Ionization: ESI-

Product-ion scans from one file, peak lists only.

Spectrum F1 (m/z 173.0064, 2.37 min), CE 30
data:
  72.9905: 2.8
  85.0269: 23.1
  96.8612: 2.5
  99.0057: 3.1
  101.0217: 5.0
  111.0060: 100.0
  129.0161: 6.6
  154.9957: 12.9
  173.0063: 5.7

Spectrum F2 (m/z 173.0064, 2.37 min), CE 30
data:
  72.9906: 2.8
  85.0269: 22.1
  99.0062: 2.9
  101.0216: 4.4
  111.0060: 100.0
  129.0162: 7.9
  154.9957: 14.3
  173.0060: 6.5

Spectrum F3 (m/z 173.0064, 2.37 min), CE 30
data:
  72.9906: 3.4
  85.0269: 21.8
  99.0059: 2.9
  101.0216: 5.8
  111.0060: 100.0
  129.0161: 6.8
  154.9956: 13.7
  173.0063: 5.0

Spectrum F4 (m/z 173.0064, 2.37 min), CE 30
data:
  72.9905: 2.7
  85.0269: 23.8
  96.8626: 2.7
  99.0060: 2.9
  101.0217: 5.0
  111.0060: 100.0
  129.0160: 6.5
  154.9955: 12.6
  173.0062: 7.2

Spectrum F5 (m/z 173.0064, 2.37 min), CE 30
data:
  72.9908: 3.2
  85.0269: 23.5
  99.0057: 3.2
  101.0217: 6.0
  111.0059: 100.0
  129.0162: 6.6
  145.0264: 4.4
  154.9955: 12.7
  173.0059: 5.7

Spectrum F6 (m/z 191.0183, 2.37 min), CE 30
data:
  68.9959: 2.6
  85.0268: 6.9
  87.0062: 6.9
  91.0526: 5.6
  95.0473: 3.0
  102.9460: 6.5
  103.0524: 3.9
  105.0320: 6.3
  111.0059: 27.0
  119.0473: 15.4
  121.0265: 12.0
  129.0314: 21.6
  130.0393: 2.4
  145.0266: 2.6
  146.0343: 3.3
  147.0423: 100.0
  163.0370: 10.3
  173.0219: 3.6

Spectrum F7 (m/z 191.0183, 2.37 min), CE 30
data:
  68.9957: 3.2
  85.0268: 13.0
  87.0061: 11.7
  91.0525: 7.2
  95.0471: 3.9
  102.9460: 13.3
  103.0523: 5.3
  105.0317: 8.8
  111.0058: 56.4
  117.0166: 2.9
  119.0472: 18.8
  121.0264: 19.7
  129.0313: 25.3
  145.0262: 3.4
  146.0340: 3.6
  146.9358: 2.5
  147.0421: 100.0
  154.9957: 2.9
  162.8909: 2.4
  163.0371: 10.5
  173.0060: 3.5
  173.0220: 5.0
  191.0160: 3.9

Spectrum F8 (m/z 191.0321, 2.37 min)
data:
  147.0422: 49.5
  148.0452: 3.3
  161.0212: 6.3
  173.0064: 77.2
  174.0088: 3.0
  191.0321: 100.0

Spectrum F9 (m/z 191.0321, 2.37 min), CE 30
data:
  79.0529: 3.3
  85.0268: 17.0
  87.0061: 14.2
  87.9229: 2.5
  91.0526: 7.9
  95.0478: 3.6
  102.9460: 24.1
  103.0526: 5.5
  105.0319: 7.5
  111.0059: 65.8
  117.0167: 2.8
  119.0472: 20.8
  121.0265: 19.1
  129.0169: 4.6
  129.0316: 22.0
  130.0394: 2.8
  145.0264: 3.3
  146.0341: 4.5
  146.8953: 3.5
  146.9360: 5.3
  147.0422: 100.0
  154.9957: 3.9
  162.8901: 3.4
  163.0371: 9.4
  173.0056: 4.2
  173.0214: 5.8
  191.0326: 15.9

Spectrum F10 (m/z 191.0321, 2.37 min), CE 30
data:
  85.0268: 20.1
  87.0061: 25.0
  87.9225: 5.6
  91.0526: 7.2
  95.0474: 4.9
  96.8566: 6.1
  96.8638: 5.6
  102.9460: 55.5
  103.0526: 4.3
  105.0315: 7.3
  111.0058: 100.0
  119.0473: 16.9
  121.0265: 15.8
  129.0162: 4.9
  129.0311: 23.1
  130.0388: 3.6
  145.0265: 3.7
  146.0347: 4.2
  146.8958: 5.4
  146.9356: 10.7
  147.0421: 97.3
  154.9951: 4.9
  162.8906: 5.9
  163.0370: 9.4
  173.0062: 7.4
  173.0226: 4.3
  191.0325: 14.0

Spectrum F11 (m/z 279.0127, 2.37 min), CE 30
data:
  147.0423: 100.0

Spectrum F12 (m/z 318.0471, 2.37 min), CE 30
data:
  59.0117: 11.2
  71.0114: 6.8
  85.0268: 34.5
  95.0112: 10.7
  96.8595: 29.7
  99.0064: 10.4
  113.0214: 39.7
  230.0295: 12.3
  285.0384: 100.0

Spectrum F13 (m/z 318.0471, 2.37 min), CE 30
data:
  72.1892: 100.0
  96.8565: 82.4
  96.8634: 83.9

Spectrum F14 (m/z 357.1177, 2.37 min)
data:
  318.0471: 100.0
  319.0499: 5.6
  357.1177: 4.0

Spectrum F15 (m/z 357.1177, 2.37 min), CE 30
data:
  72.2137: 39.6
  96.8588: 100.0
  153.0526: 43.9
  195.0641: 37.1

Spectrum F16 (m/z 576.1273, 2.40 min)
data:
  576.1279: 100.0

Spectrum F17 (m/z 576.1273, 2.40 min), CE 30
data:
  96.8593: 71.3
  125.0214: 100.0

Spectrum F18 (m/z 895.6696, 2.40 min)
data:
  369.0807: 56.4
  370.0847: 9.4
  895.6696: 100.0

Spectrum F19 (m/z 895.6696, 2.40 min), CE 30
data:
  285.0383: 100.0
  461.0696: 48.4

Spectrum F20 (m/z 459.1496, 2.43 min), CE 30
data:
  145.0265: 100.0
  163.0375: 20.6
  459.1487: 37.4

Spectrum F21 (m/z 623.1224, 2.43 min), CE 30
data:
  96.8595: 100.0
  447.0913: 28.0

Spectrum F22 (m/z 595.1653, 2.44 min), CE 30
data:
  72.4758: 64.7
  96.8618: 100.0

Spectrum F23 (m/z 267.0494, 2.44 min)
data:
  267.0494: 100.0

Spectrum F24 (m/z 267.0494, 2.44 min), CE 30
data:
  72.3528: 25.9
  96.8611: 44.3
  105.0165: 100.0
  161.0215: 38.9

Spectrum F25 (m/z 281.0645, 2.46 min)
data:
  175.0375: 1.9
  177.0371: 2.3
  179.0320: 74.3
  180.0349: 5.9
  211.0225: 24.8
  212.0264: 2.0
  281.0650: 100.0

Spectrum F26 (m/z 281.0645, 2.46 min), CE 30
data:
  96.8616: 53.1
  109.0267: 64.0
  119.0473: 33.6
  135.0269: 22.4
  161.0213: 24.8
  163.0370: 100.0

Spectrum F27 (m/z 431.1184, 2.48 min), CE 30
data:
  151.0005: 43.3
  431.1183: 100.0

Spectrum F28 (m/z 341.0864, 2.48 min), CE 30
data:
  71.0115: 15.8
  75.0064: 17.2
  96.8620: 60.3
  119.0474: 22.4
  129.0168: 20.4
  163.0370: 50.6
  177.0376: 73.0
  195.0489: 100.0
  341.0849: 65.2

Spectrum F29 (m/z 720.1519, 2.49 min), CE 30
data:
  125.0209: 100.0
  243.0287: 35.6
  289.0692: 40.4

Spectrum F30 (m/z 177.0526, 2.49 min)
data:
  177.0529: 100.0
